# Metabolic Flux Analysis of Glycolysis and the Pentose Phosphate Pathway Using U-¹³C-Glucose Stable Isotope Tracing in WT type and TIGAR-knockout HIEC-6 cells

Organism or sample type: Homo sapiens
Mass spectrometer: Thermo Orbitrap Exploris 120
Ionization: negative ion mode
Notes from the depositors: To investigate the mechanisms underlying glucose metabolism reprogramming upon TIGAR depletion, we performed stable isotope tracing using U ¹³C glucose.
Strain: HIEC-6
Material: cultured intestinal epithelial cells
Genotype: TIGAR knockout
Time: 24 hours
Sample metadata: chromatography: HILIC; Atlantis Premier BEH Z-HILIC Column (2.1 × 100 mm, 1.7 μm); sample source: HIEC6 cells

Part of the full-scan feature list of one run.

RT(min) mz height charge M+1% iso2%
2.17 120.0316 2.1e5 - - -
2.18 142.9250 8.6e5 - - -
2.18 103.0401 4.2e5 - - -
2.18 528.0920 3.0e5 1 19 -
2.18 159.9392 9.6e5 - - -
2.18 114.9493 4.0e5 - - -
2.20 238.9128 6.6e5 - - -
2.20 134.8947 1.2e6 - - -
2.20 170.8332 5.8e5 1 6 52
2.20 316.9871 2.5e5 - - -
2.20 163.8403 2.2e5 - - -
2.20 304.9791 3.7e5 - - -
2.21 168.8362 4.4e5 - - -
2.21 85.0043 3.2e5 - - -
2.21 165.0753 5.6e5 - - -
2.24 100.9336 4.3e5 - - -
2.24 411.1071 2.1e5 - - -
2.24 147.0452 7.5e5 - - -
2.24 412.1048 6.2e5 1 18 -
2.25 317.1483 7.3e5 1 18 -
2.25 115.9207 6.3e5 - - -
2.25 253.1445 2.9e5 - - -
2.25 364.2817 3.3e5 1 16 -
2.25 388.0604 8.1e5 1 16 34
2.25 168.9894 4.4e5 - - -
2.25 267.0908 3.5e5 - - -
2.25 293.0425 2.7e5 - - -
2.26 243.0622 2.1e6 1 11 -
2.26 215.0649 7.4e5 1 10 -
2.26 483.1781 4.6e5 1 28 -
2.26 265.1479 3.7e5 1 16 -
2.26 482.1805 2.5e5 - - -
2.26 115.9207 1.2e6 - - -
2.26 153.0306 5.8e5 - - -
2.26 299.1379 5.3e5 1 17 -
2.26 288.0766 4.7e5 - - -
2.26 359.1499 4.2e5 1 25 -
2.26 284.9998 2.5e5 - - -
2.26 613.2001 2.3e5 1 40 -
2.27 448.1963 1.6e6 - - -
2.27 134.8946 1.4e6 - - -
2.27 317.1017 9.9e5 1 22 48
2.27 246.0282 9.8e5 1 10 -
2.27 117.9287 9.1e5 - - -
2.27 381.0950 7.4e5 1 17 -
2.27 209.1547 7.1e5 1 15 -
2.27 530.1994 6.5e5 - - -
2.27 379.1179 6.3e5 - - -
2.27 353.0782 6.3e5 1 17 50
2.27 265.0366 6.0e5 1 11 -
2.27 265.9512 5.5e5 - - -
2.27 262.9524 5.1e5 - - -
2.27 263.9542 4.2e5 - - -
2.27 450.1908 3.4e5 1 30 32
2.27 697.2275 3.2e5 1 45 -
2.27 343.1724 2.9e5 1 24 -
2.27 602.2707 2.4e5 1 33 -
2.27 267.9488 2.3e5 - - -
2.27 684.2738 2.3e5 1 46 -
2.27 336.1101 2.2e5 - - -
2.27 212.0904 2.1e6 - - -
2.27 377.1227 1.8e6 - - -
2.27 100.9336 1.7e6 - - -
2.27 283.0027 6.2e5 - - -
2.27 222.9816 5.8e5 1 8 39
2.27 146.9660 5.0e5 - - -
2.27 131.0844 4.1e5 - - -
2.27 293.1753 4.0e5 1 24 -
2.27 247.0260 3.2e5 - - -
2.27 240.9921 2.9e5 - - -
2.27 118.9270 2.7e5 - - -
2.27 380.0973 2.5e5 - - -
2.28 306.0493 7.2e5 1 15 33
2.28 188.0460 5.0e5 - - -
2.28 114.9341 4.8e5 - - -
2.28 365.1670 3.1e5 1 19 -
2.28 101.9337 2.3e5 - - -
2.28 285.9772 8.6e5 - - -
2.28 531.1968 6.9e5 - - -
2.28 248.0237 3.8e5 - - -
2.28 201.0710 3.3e5 1 20 19
2.28 272.0990 3.1e5 - - -
2.28 696.2295 2.6e5 - - -
2.28 202.0384 2.3e5 - - -
2.29 202.0788 1.1e6 1 16 -
2.29 195.9058 4.5e5 - - -
2.29 213.0938 2.1e5 - - -
2.29 134.8947 1.7e6 - - -
2.29 307.0472 1.6e6 - - -
2.29 203.0866 6.9e5 - - -
2.29 460.1234 4.2e5 - - -
2.29 287.9743 2.3e5 - - -
2.30 234.9758 1.5e6 - - -
2.30 209.1547 6.1e5 - - -
2.30 164.0717 1.8e6 - - -
2.30 459.1259 2.4e5 - - -
2.31 141.0170 1.1e6 - - -
2.31 170.8332 4.8e5 - - -
2.31 115.9208 2.8e5 - - -
2.32 163.8403 2.8e5 - - -
2.32 165.8373 2.9e5 - - -
2.34 159.9392 7.5e5 - - -
2.34 165.8373 3.9e5 - - -
2.34 164.0717 6.9e5 - - -
2.34 142.9250 5.2e5 - - -
2.35 211.9292 2.1e5 - - -
2.35 255.0978 2.0e5 - - -
2.36 142.9249 5.0e5 - - -
2.36 189.0339 2.2e5 - - -
2.36 168.8363 5.4e5 - - -
2.36 116.9725 2.4e5 - - -
2.37 163.8403 4.3e5 - - -
2.37 141.0170 1.3e6 - - -
2.37 170.8332 7.8e5 - - -
2.37 165.8373 4.4e5 - - -
2.37 304.9791 3.0e5 - - -
2.38 136.8917 3.9e5 - - -
2.38 125.8746 2.1e5 - - -
2.38 168.9893 3.6e5 - - -
2.39 242.0782 2.6e5 - - -
2.39 132.0125 1.5e6 - - -
2.39 142.9250 4.4e5 - - -
2.39 181.0506 3.1e5 1 11 -
2.39 125.8747 7.1e5 - - -
2.39 148.9213 2.5e5 - - -
2.40 214.0156 4.9e5 1 8 5
2.40 215.0674 2.9e5 - - -
2.41 248.9511 4.1e5 1 8 -
2.41 125.8747 9.4e5 - - -
2.41 149.9191 3.3e5 - - -
2.41 168.9893 3.3e5 - - -
2.41 356.9286 3.0e5 - - -
2.41 148.9213 2.7e5 - - -
2.41 384.9453 2.4e5 - - -
2.42 260.8834 1.5e6 1 5 65
2.42 127.8717 3.2e5 - - -
2.42 287.9024 3.1e5 - - -
2.42 189.9711 2.9e5 - - -
2.42 383.9476 2.5e5 - - -
2.43 287.0142 1.1e6 1 10 9
2.43 100.9336 7.6e5 - - -
2.43 216.9900 5.7e5 - - -
2.43 194.9058 2.1e6 - - -
2.43 357.9264 2.1e6 1 7 39
2.43 226.9037 9.7e5 - - -
2.43 168.0246 9.7e5 - - -
2.43 115.9207 7.5e5 - - -
2.43 171.0775 6.7e5 - - -
2.43 159.9391 6.0e5 - - -
2.43 203.0824 4.9e5 - - -
2.43 454.9695 4.3e5 - - -
2.44 381.9709 7.6e5 1 16 12
2.44 321.9498 5.8e5 - - -
2.44 264.8774 2.0e5 - - -
2.44 275.0370 3.1e5 - - -
2.44 125.8747 1.0e6 - - -
2.44 285.0893 1.0e6 1 11 -
2.44 453.0443 9.2e5 1 12 8
2.44 355.0034 2.4e5 - - -
2.45 451.1192 1.3e6 1 18 5
2.45 320.0248 8.0e5 1 11 6
2.45 209.1547 6.0e5 - - -
2.45 285.9772 3.9e5 - - -
2.45 265.9511 3.0e5 - - -
2.45 319.0271 2.7e5 1 13 56
2.45 223.9088 2.0e5 - - -
2.45 380.0458 1.4e6 1 12 6
2.45 171.0775 1.0e6 - - -
2.45 212.0904 1.0e6 1 9 -
2.45 246.0281 6.4e5 - - -
2.45 157.0367 5.9e5 - - -
2.45 306.0493 3.8e5 - - -
2.45 253.1445 3.1e5 1 24 -
2.45 450.1214 3.0e5 - - -
2.45 383.0201 2.8e5 - - -
2.45 262.9525 2.7e5 - - -
2.45 288.0766 2.7e5 - - -
2.45 353.0782 2.3e5 - - -
2.45 356.9987 2.3e5 - - -
2.46 354.0761 1.9e6 1 12 30
2.46 283.1639 1.4e6 1 16 -
2.46 317.1017 5.3e5 1 17 46
2.46 208.0559 4.9e5 - - -
2.46 448.1963 4.8e5 - - -
2.46 293.1754 3.4e5 - - -
2.46 283.0027 2.9e5 - - -
2.46 263.9541 2.6e5 - - -
2.46 248.0237 2.6e5 - - -
2.46 531.1969 2.4e5 1 29 -
2.46 379.1173 2.1e5 - - -
2.46 100.9336 1.9e6 - - -
2.46 115.9207 1.5e6 - - -
2.46 215.0675 1.1e6 1 12 -
2.46 449.1939 9.6e5 1 13 -
2.46 377.1227 8.1e5 - - -
2.46 338.9950 5.1e5 - - -
2.46 114.9341 4.6e5 - - -
2.46 94.9808 3.9e5 - - -
2.46 524.1140 3.9e5 1 33 -
2.46 222.9816 3.3e5 - - -
2.46 476.1432 3.2e5 1 22 -
2.46 97.0043 2.4e5 - - -
2.46 168.0121 2.2e5 - - -
2.46 344.0510 2.1e5 - - -
2.47 157.0367 1.0e6 - - -
2.47 307.0472 9.6e5 - - -
2.47 117.9287 8.8e5 - - -
2.47 141.0169 7.6e5 - - -
2.47 265.0366 3.8e5 - - -
2.47 135.8948 3.4e5 - - -
2.47 314.9926 3.3e5 - - -
2.47 114.0309 2.6e5 - - -
2.47 101.9338 2.5e5 - - -
2.47 247.0260 2.4e5 - - -
2.47 188.0460 2.2e5 - - -
2.47 202.0788 9.7e5 - - -
2.47 522.1890 5.0e5 - - -
2.47 379.1244 3.6e5 - - -
2.47 316.8901 3.5e5 1 23 -
2.47 521.1915 2.7e5 - - -
2.47 201.0710 2.6e5 1 25 -
2.47 391.0942 2.1e5 - - -
2.48 136.8917 7.6e5 - - -
2.48 427.0713 6.3e5 1 16 35
2.48 356.1591 5.9e5 1 20 -
2.48 428.9965 5.1e5 1 17 35
2.48 358.0842 4.2e5 - - -
2.48 331.9535 7.9e5 1 12 59
2.48 159.0928 5.7e5 1 13 -
2.48 116.0506 5.5e5 1 9 -
2.48 261.0412 3.5e5 1 13 40
2.48 390.0969 3.4e5 - - -
2.48 595.1845 2.2e5 1 38 -
2.48 241.0075 2.2e5 - - -
2.48 429.1544 6.4e5 1 20 -
2.48 159.9392 5.8e5 - - -
2.49 285.0853 4.5e5 1 26 -
2.49 225.0645 4.2e5 1 15 -
2.49 142.0662 2.2e5 - - -
2.50 319.0230 2.5e5 - - -
2.50 168.9894 4.1e5 - - -
2.51 142.9249 4.2e5 - - -
2.51 160.9355 1.7e6 - - -
2.52 163.8403 4.6e5 - - -
2.53 170.8332 8.7e5 1 6 52
2.53 168.8362 5.7e5 - - -
2.53 136.8918 4.9e5 - - -
2.53 165.8373 4.3e5 - - -
2.53 141.0169 1.2e6 - - -
2.53 159.9392 5.6e5 1 4 -
2.53 191.9838 4.5e5 - - -
2.53 114.9493 3.1e5 - - -
2.53 146.9660 2.5e5 - - -
2.54 153.0669 2.8e5 - - -
2.55 147.0676 6.1e5 1 12 -
2.56 171.0775 6.5e5 - - -
2.56 132.0124 1.1e6 - - -
2.56 191.9838 5.1e5 - - -
2.56 85.0043 3.0e5 - - -
2.56 218.9583 2.2e5 - - -
2.57 263.0972 1.8e6 1 13 5
2.57 233.0867 1.6e6 1 11 5
2.57 289.1306 1.3e6 1 16 -
2.57 217.1095 1.1e6 1 12 -
2.57 132.0125 9.6e5 - - -
2.57 147.0676 9.4e5 1 8 -
2.57 153.0670 7.3e5 1 10 -
2.57 115.9207 3.9e5 - - -
2.57 399.1608 3.4e5 1 20 -
2.57 100.9336 9.7e5 - - -
2.57 201.0255 5.0e5 - - -
2.57 238.0947 2.9e5 1 7 -
2.57 145.0529 2.4e5 - - -
2.58 255.1099 5.2e5 1 14 41
2.58 228.0990 2.6e5 1 9 -
2.58 168.9894 3.2e5 - - -
2.59 159.9392 4.6e5 - - -
2.59 194.9058 9.8e5 - - -
2.59 132.0125 2.6e5 - - -
2.60 357.0616 2.3e5 - - -
2.60 304.9790 2.7e5 - - -
2.61 172.8302 5.6e5 - - -
2.61 168.8362 6.8e5 - - -
2.62 194.9058 1.8e6 - - -
2.62 191.9838 4.8e5 - - -
2.62 136.8917 4.4e5 - - -
2.62 152.0023 4.2e5 - - -
2.62 174.8290 2.4e5 - - -
2.62 144.8664 2.1e5 - - -
2.62 146.9660 2.8e5 - - -
2.62 170.8332 1.1e6 - - -
2.62 163.8403 6.3e5 - - -
2.62 165.8373 6.0e5 - - -
2.62 85.0043 2.5e5 - - -
2.63 190.9860 2.2e5 1 8 -
2.63 144.8664 2.1e5 - - -
2.64 141.0169 1.5e6 - - -
2.64 211.9292 3.3e5 - - -
2.64 168.9893 3.2e5 - - -
2.65 165.8373 5.7e5 - - -
2.65 282.0844 3.3e5 1 13 -
2.65 152.0023 1.7e6 - - -
2.65 114.9493 2.8e5 - - -
2.66 148.0438 1.7e6 1 9 3
2.66 136.8917 7.0e5 - - -
2.66 115.9207 2.8e5 - - -
2.67 160.9355 1.3e6 - - -
2.67 100.9336 8.9e5 - - -
2.67 142.9249 3.5e5 - - -
2.67 390.9864 2.5e5 - - -
2.68 293.1753 2.2e5 - - -
2.68 280.9086 7.9e5 - - -
2.68 281.9106 7.6e5 1 5 -
2.68 303.9337 5.9e5 1 5 -
2.68 156.0780 5.9e5 - - -
2.68 206.0024 5.8e5 1 9 33
2.68 128.0353 3.9e5 - - -
2.68 151.0612 2.8e5 - - -
2.68 306.0330 2.7e5 - - -
2.68 373.9577 2.5e5 - - -
2.68 281.9995 2.2e5 - - -
2.69 100.9336 1.7e6 - - -
2.69 283.9076 8.5e5 1 6 41
2.69 215.0231 8.1e5 1 7 6
2.69 240.9380 7.2e5 1 8 31
2.69 502.0656 6.5e5 - - -
2.69 100.0404 6.0e5 - - -
2.69 353.0145 4.4e5 1 22 50
2.69 195.9058 4.3e5 1 11 -
2.69 324.0058 4.1e5 - - -
2.69 335.0508 3.8e5 1 13 15
2.69 135.8948 3.3e5 - - -
2.69 585.0663 3.3e5 1 45 15
2.69 415.0302 3.2e5 - - -
2.69 393.9817 2.9e5 - - -
2.69 504.0619 2.7e5 - - -
2.69 298.1296 2.3e5 - - -
2.69 401.0798 2.1e5 - - -
2.69 233.0214 1.2e6 1 7 4
2.69 115.9207 1.1e6 - - -
2.69 413.0357 7.7e5 - - -
2.69 417.0079 6.3e5 - - -
2.69 388.9912 5.7e5 - - -
2.69 176.0839 4.8e5 - - -
2.69 168.9893 3.6e5 - - -
2.69 258.9486 3.3e5 - - -
2.69 101.9338 2.2e5 - - -
2.70 325.0036 1.1e6 1 10 5
2.70 136.8917 8.5e5 - - -
2.70 263.9846 7.6e5 1 11 43
2.70 146.9660 3.6e5 - - -
2.70 114.9341 2.9e5 - - -
2.70 307.0231 2.8e5 - - -
2.70 496.0363 2.7e5 - - -
2.70 584.0687 2.4e5 - - -
2.70 305.9306 2.1e5 - - -
2.70 130.0874 2.0e6 - - -
2.70 230.0468 1.3e6 - - -
2.70 282.9930 3.7e5 - - -
2.70 264.9825 3.0e5 - - -
2.71 160.9355 1.3e6 - - -
2.71 300.9591 4.6e5 - - -
2.71 149.0472 3.9e5 - - -
2.71 302.9561 2.0e5 - - -
2.72 100.9336 1.0e6 - - -
2.72 85.0043 3.4e5 - - -
2.72 151.0612 2.8e5 - - -
2.72 191.9838 4.8e5 - - -
2.72 238.9128 3.7e5 - - -
2.73 158.9391 1.9e6 1 3 4
2.73 174.8291 2.4e5 - - -
2.73 159.9392 5.5e5 - - -
2.74 136.8920 5.8e5 - - -
2.74 191.9838 4.4e5 - - -
2.74 211.9292 2.2e5 - - -
2.75 170.8332 1.0e6 - - -
2.75 168.8363 6.8e5 - - -
2.75 91.0309 2.5e5 - - -
2.76 165.8373 4.9e5 - - -
2.76 174.9570 4.2e5 1 20 -
2.76 263.0675 2.5e5 - - -
2.76 207.0581 1.0e6 - - -
2.76 204.0481 8.6e5 - - -
2.77 134.8949 1.3e6 - - -
2.77 316.1210 2.6e5 - - -
2.77 226.0892 2.1e5 - - -
2.77 130.0874 1.4e6 - - -
2.77 319.1310 8.6e5 1 15 -
2.77 191.0553 7.3e5 - - -
2.77 146.0823 6.1e5 - - -
2.77 115.0207 3.6e5 - - -
2.77 273.9856 3.0e5 - - -
2.77 177.0121 2.6e5 - - -
2.77 201.0381 2.2e5 - - -
2.77 184.9286 2.2e5 - - -
2.77 310.9977 2.2e5 - - -
2.77 275.0210 2.1e5 - - -
2.77 316.0341 2.1e5 - - -
2.77 303.0810 2.1e5 - - -
2.78 241.9938 1.2e6 - - -
